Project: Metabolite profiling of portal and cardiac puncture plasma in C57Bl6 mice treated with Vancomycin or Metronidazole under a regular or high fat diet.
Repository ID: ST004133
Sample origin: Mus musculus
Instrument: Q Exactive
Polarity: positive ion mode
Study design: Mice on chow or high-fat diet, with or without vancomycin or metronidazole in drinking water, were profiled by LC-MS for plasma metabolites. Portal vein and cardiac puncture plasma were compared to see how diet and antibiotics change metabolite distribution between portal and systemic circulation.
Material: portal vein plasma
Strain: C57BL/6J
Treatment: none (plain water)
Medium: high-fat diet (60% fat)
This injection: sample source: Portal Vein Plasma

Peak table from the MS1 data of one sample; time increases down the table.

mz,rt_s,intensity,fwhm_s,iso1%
137.095,114,1.2e6,9,-
219.121,114,9.9e5,4,-
361.173,114,9.4e5,2,-
224.090,114,8.5e5,3,-
310.059,114,8.0e5,4,-
261.204,114,7.1e5,2,-
165.090,114,7.1e5,3,-
249.204,114,6.8e5,2,-
251.162,114,5.4e5,4,-
74.096,114,4.5e5,3,-
501.303,114,4.2e5,3,-
333.297,114,3.8e5,2,-
441.245,114,3.4e5,2,-
85.027,114,3.4e5,1,-
389.131,114,2.5e5,5,-
273.131,114,2.3e5,2,-
431.224,114,2.2e5,3,-
81.069,114,9.9e5,1,-
319.282,114,9.3e5,2,-
100.075,114,6.3e5,3,-
283.092,114,5.1e5,1,-
359.157,114,4.6e5,1,-
272.184,114,4.2e5,3,-
459.255,114,4.0e5,3,-
420.220,114,3.5e5,1,-
494.189,114,3.4e5,3,-
440.308,114,3.3e5,2,-
295.012,114,3.0e5,2,-
292.200,114,3.0e5,2,-
107.048,114,2.9e5,1,-
158.153,114,1.8e6,2,13
336.308,114,1.6e6,2,20
358.145,114,1.1e6,2,-
79.054,114,6.9e5,2,-
258.204,114,6.8e5,2,-
393.162,114,6.7e5,2,-
219.075,114,4.5e5,1,-
127.111,114,3.6e5,3,-
251.101,114,3.5e5,2,-
401.250,114,3.3e5,2,-
101.023,114,3.1e5,2,-
345.224,114,3.0e5,1,-
209.077,114,1.7e6,2,-
232.153,114,1.7e6,2,-
118.064,114,1.0e6,8,11
125.059,114,8.8e5,2,-
313.160,114,8.5e5,2,-
71.085,114,6.0e5,3,-
346.165,114,5.4e5,2,-
414.318,114,3.2e5,2,-
235.092,114,1.7e5,2,-
95.085,115,2.5e6,2,12
105.069,115,1.6e6,2,-
258.168,115,1.4e6,2,-
81.069,115,1.3e6,2,-
237.147,115,9.5e5,3,-
191.105,115,5.9e5,4,-
133.064,115,5.8e5,2,-
303.178,115,5.6e5,4,-
359.203,115,4.8e5,1,-
336.323,115,4.7e5,2,-
373.219,115,4.1e5,2,-
391.281,115,4.1e5,6,-
387.234,115,2.8e5,4,-
106.073,115,2.7e5,1,-
158.059,115,2.7e5,2,-
427.229,115,2.6e5,1,-
177.090,115,2.7e6,2,11
414.171,115,1.8e6,2,26
166.085,115,8.2e5,3,-
257.137,115,7.6e5,7,-
233.173,115,6.4e5,2,-
149.095,115,6.1e5,2,-
708.445,115,5.6e5,2,-
494.225,115,3.1e5,2,-
344.130,115,2.9e5,2,-
640.139,115,2.4e5,2,-
137.059,115,1.7e6,2,-
432.182,115,1.4e6,2,28
139.074,115,9.3e5,6,-
394.350,115,8.9e5,2,14
97.064,115,4.3e5,3,-
422.381,115,4.2e5,2,-
731.520,115,4.2e5,1,-
156.073,115,4.1e5,2,-
540.231,115,3.8e5,3,-
174.083,115,3.8e5,1,-
131.085,115,3.2e5,1,-
270.204,115,2.8e5,2,-
615.427,115,2.5e6,2,34
277.162,115,2.5e6,2,15
253.118,115,2.4e6,2,-
234.132,115,1.6e6,2,-
294.189,115,1.3e6,2,-
209.116,115,1.1e6,7,-
280.173,115,9.2e5,2,-
408.365,115,7.4e5,2,-
247.189,115,6.9e5,2,-
209.152,115,5.5e5,2,-
256.225,115,4.9e5,2,-
345.141,115,4.8e5,2,-
306.188,115,4.5e5,3,-
198.111,115,4.4e5,2,-
210.111,115,3.7e5,4,-
249.131,115,3.1e5,3,-
363.307,115,3.1e5,2,-
200.091,115,3.0e5,2,-
377.131,115,2.4e5,2,-
235.152,115,2.4e5,2,-
360.161,115,2.3e5,2,-
512.235,115,2.2e5,2,-
526.215,115,2.0e5,4,-
480.275,116,2.8e6,2,30
498.285,116,2.8e6,2,36
333.142,116,2.7e6,2,22
76.272,116,1.9e6,2,-
289.162,116,1.7e6,2,18
700.566,116,1.6e6,2,40
244.189,116,1.6e6,3,-
755.553,116,1.5e6,2,44
220.117,116,1.4e6,2,-
668.453,116,1.3e6,2,46
386.140,116,1.2e6,3,-
226.179,116,1.2e6,2,18
380.334,116,1.1e6,2,26
198.075,116,1.0e6,2,-
784.658,116,1.0e6,2,49
203.090,116,9.0e5,6,-
263.147,116,8.2e5,2,-
559.170,116,8.0e5,2,29
205.106,116,6.2e5,2,-
212.090,116,6.0e5,6,-
452.391,116,5.6e5,2,-
438.376,116,5.6e5,2,-
167.106,116,5.5e5,6,-
782.642,116,5.4e5,2,-
193.158,116,5.3e5,2,-
756.627,116,5.0e5,2,42
359.121,116,5.0e5,2,-
734.570,116,4.1e5,1,-
152.070,116,4.1e5,5,-
462.264,116,3.7e5,2,-
405.126,116,3.1e5,2,-
329.147,116,3.1e5,2,-
183.137,116,3.0e5,2,-
299.145,116,3.0e5,2,-
229.178,116,2.7e5,3,-
178.085,116,2.6e5,3,-
709.448,116,2.6e5,2,-
682.554,116,2.5e5,2,-
223.168,116,2.3e5,2,-
80.759,116,2.2e5,1,-
214.179,116,2.6e6,2,14
402.085,116,2.0e6,2,13
76.271,116,1.1e6,2,-
738.527,116,5.9e5,2,56
342.064,116,5.8e5,2,-
76.384,116,5.8e5,2,-
377.168,116,5.2e5,2,-
417.182,116,5.1e5,2,-
287.194,116,5.1e5,2,-
370.058,116,4.9e5,1,-
410.323,116,4.9e5,1,-
154.085,116,4.6e5,2,-
302.230,116,4.5e5,2,-
357.276,116,4.0e5,2,-
347.157,116,3.9e5,4,-
215.163,116,3.6e5,2,-
346.145,116,3.6e5,2,-
300.287,116,3.4e5,2,-
511.346,116,3.0e5,2,-
279.091,116,2.9e5,2,-
107.070,116,2.8e5,3,-
76.382,116,2.7e5,2,-
371.121,116,2.7e5,3,-
718.574,116,2.6e5,1,-
111.080,116,2.5e5,5,-
150.090,116,2.5e5,2,-
175.147,116,2.4e5,2,-
482.401,116,2.2e5,1,-
344.149,116,2.2e5,2,-
716.559,116,2.1e5,2,-
203.080,116,1.9e5,2,-
182.080,116,1.8e5,3,-
240.194,116,1.7e5,3,-
347.121,116,1.6e5,2,-
361.136,116,1.4e6,2,21
211.168,116,6.4e5,2,-
242.210,116,6.1e5,2,-
424.360,116,5.4e5,2,-
344.093,116,4.2e5,2,-
682.281,116,4.1e5,2,47
216.158,116,3.8e5,3,-
358.109,116,3.7e5,2,-
190.143,116,3.6e5,3,-
256.189,116,3.5e5,2,-
132.101,116,3.2e5,3,-
212.163,116,3.2e5,2,-
219.158,116,3.1e5,2,-
167.046,116,3.0e5,2,-
254.122,116,3.0e5,2,-
198.148,116,2.6e5,3,-
496.269,116,2.5e5,2,-
197.152,116,2.4e5,3,-
363.152,116,2.2e5,3,-
181.025,116,2.2e5,4,-
172.132,116,2.1e5,3,-
496.418,116,2.1e5,2,-
244.225,116,2.1e5,1,-
247.053,116,2.0e5,3,-
201.147,116,1.9e5,2,-
171.614,116,1.8e5,2,-
169.121,116,1.7e5,5,-
283.142,116,1.7e5,1,-
163.132,117,2.4e6,4,-
347.219,117,1.2e6,2,31
246.058,117,9.9e5,2,14
172.169,117,6.5e5,2,-
232.042,117,4.6e5,2,-
426.318,117,3.4e5,2,-
216.194,117,3.3e5,3,-
242.173,117,3.1e5,2,-
115.075,117,2.7e5,4,-
328.318,117,2.4e5,2,-
468.386,117,2.2e5,1,-
200.163,117,2.2e5,3,-
101.059,117,2.1e5,3,-
180.158,117,1.8e5,5,-
258.095,117,1.7e5,5,-
558.241,117,1.6e5,2,-
71.085,117,1.3e6,3,-
288.215,117,5.6e5,3,-
258.058,117,4.9e5,3,-
274.199,117,3.7e5,4,-
344.225,117,2.9e5,15,-
112.111,117,2.9e5,1,-
84.080,117,2.0e5,2,-
230.046,117,1.9e5,3,-
140.999,117,4.6e5,7,-
646.144,117,2.6e5,3,-
158.026,117,1.3e6,5,-
647.152,117,4.0e5,5,35
728.163,117,3.6e5,3,-
131.106,117,2.9e5,4,-
164.135,117,2.3e5,3,-
173.116,118,8.5e5,6,14
683.127,118,5.8e5,4,-
304.297,118,5.0e5,5,-
256.174,118,4.7e5,19,-
87.080,118,4.7e5,4,-
283.173,118,3.6e5,10,-
131.533,118,2.8e5,4,-
89.059,118,2.3e5,7,-
111.020,118,2.1e5,5,-
133.085,118,2.0e5,9,-
170.116,118,1.6e5,3,-
682.121,118,7.8e5,3,-
261.131,118,3.8e5,3,-
130.049,118,2.2e5,5,-
240.150,118,1.8e5,10,-
278.158,118,1.8e5,4,-
73.064,118,1.7e5,4,-
131.117,118,1.6e5,4,-
207.158,118,1.9e6,5,13
190.085,118,5.0e5,4,-
200.048,118,4.4e5,6,-
105.090,118,4.0e5,4,-
140.106,118,3.7e5,10,-
232.068,118,3.5e5,7,-
684.118,118,3.1e5,2,70
224.184,118,2.8e5,5,-
550.625,118,1.6e5,3,-
332.328,119,3.2e5,5,-
274.076,119,1.2e6,9,10
286.210,119,6.6e5,5,13
219.021,119,4.7e5,4,14
262.178,119,3.2e5,6,-
463.853,119,2.2e5,4,-
461.855,119,2.2e5,4,-
250.054,119,2.1e5,7,-
203.127,119,1.9e5,3,-
186.220,119,1.6e5,3,-
261.088,119,1.6e5,4,-
83.060,119,9.2e5,4,-
79.021,119,7.0e5,24,-
269.184,119,3.9e5,5,-
206.065,119,2.5e5,5,-
244.062,120,9.0e5,6,-
300.199,120,5.6e5,21,-
182.018,120,2.3e5,4,-
145.060,120,2.1e5,4,-
276.128,120,2.1e5,6,-
174.050,120,4.0e5,12,-
342.042,120,4.0e5,10,-
179.039,120,3.7e5,8,-
177.042,120,3.5e5,9,-
338.047,121,1.2e6,10,-
336.050,121,5.8e5,11,-
450.045,121,2.0e5,9,-
713.060,121,1.4e6,9,11
711.063,121,1.3e6,9,11
340.044,121,8.6e5,10,-
446.051,121,8.2e5,9,-
444.054,121,7.8e5,9,-
717.054,121,6.7e5,10,-
709.066,121,6.4e5,8,-
499.054,121,6.4e5,9,-
501.051,121,5.0e5,9,-
497.057,121,4.9e5,9,-
391.050,121,3.4e5,8,-
283.048,121,3.1e5,8,-
393.047,121,2.8e5,9,-
719.052,121,2.4e5,9,-
503.048,121,2.4e5,8,-
231.115,121,6.4e5,165,-
448.048,121,5.4e5,9,-
285.045,121,4.5e5,8,-
287.042,121,2.8e5,9,-
86.096,121,3.8e5,1,-
167.153,121,2.5e5,5,-
320.240,122,1.9e5,8,-
123.080,122,2.3e6,2,-
102.127,122,6.4e5,7,-
460.266,122,2.4e5,11,41
232.153,123,1.7e6,6,11
369.349,123,1.4e6,17,32
130.060,123,4.2e5,19,-
184.985,123,2.2e5,12,-
85.039,123,2.0e5,15,-
690.612,123,2.0e5,15,-
171.185,124,2.1e5,15,-
223.987,126,2.5e5,17,-
240.179,126,1.7e5,14,-
202.070,128,1.7e5,7,-
144.981,130,4.7e5,1,-
146.979,130,2.8e5,1,-
624.442,132,2.5e5,6,-
250.986,133,3.0e5,18,-
230.101,133,2.7e5,13,-
333.188,135,8.2e5,6,-
189.075,135,1.8e5,9,-
350.215,136,2.4e5,6,-
417.182,136,3.4e5,6,23
371.121,137,4.7e5,5,-
254.173,137,1.9e5,5,-
389.151,137,4.3e5,5,24
300.178,137,1.9e5,7,-
253.118,137,5.5e5,5,13
158.153,137,1.6e5,6,-
255.157,138,1.2e6,5,15
291.178,138,1.1e6,4,17
313.160,138,3.5e5,3,-
336.235,138,3.2e5,4,17
380.334,138,3.2e5,2,20
144.981,138,2.7e5,2,-
544.226,138,2.5e5,2,40
252.158,138,2.4e5,11,-
195.075,138,1.7e5,7,-
151.074,138,2.4e6,3,10
315.131,138,7.2e5,3,20
205.106,138,6.5e5,3,10
248.147,138,5.4e5,4,17
150.090,138,3.1e5,2,-
373.137,138,3.1e5,2,33
344.093,138,2.7e5,2,-
391.147,138,2.7e5,4,-
124.083,138,1.7e5,3,-
489.206,138,1.6e5,3,-
256.225,139,7.6e5,2,17
243.121,139,5.7e5,3,14
241.142,139,5.4e5,3,-
172.169,139,4.6e5,2,-
152.070,139,3.5e5,4,-
154.085,139,2.9e5,3,-
250.176,139,2.9e5,2,-
258.204,139,2.7e5,2,-
496.205,139,2.6e5,2,34
109.101,139,2.3e5,3,-
278.158,139,2.1e5,4,-
274.090,139,1.9e5,3,-
363.152,139,1.9e5,3,-
375.152,139,1.6e5,3,-
173.116,139,2.4e6,2,9
155.106,139,1.6e6,2,11
211.168,139,1.5e6,2,11
193.158,139,1.1e6,2,15
137.095,139,5.6e5,3,-
175.147,139,5.3e5,2,-
190.143,139,5.1e5,2,-
386.140,139,5.0e5,2,22
167.106,139,3.4e5,3,-
95.085,139,2.9e5,3,-
345.142,139,2.4e5,3,-
119.085,139,2.0e5,3,-
360.161,139,2.0e5,2,-
116.106,139,1.9e5,2,-
328.318,139,1.7e5,2,-
273.252,139,9.8e5,2,19
166.085,139,7.9e5,2,11
559.170,139,7.4e5,2,26
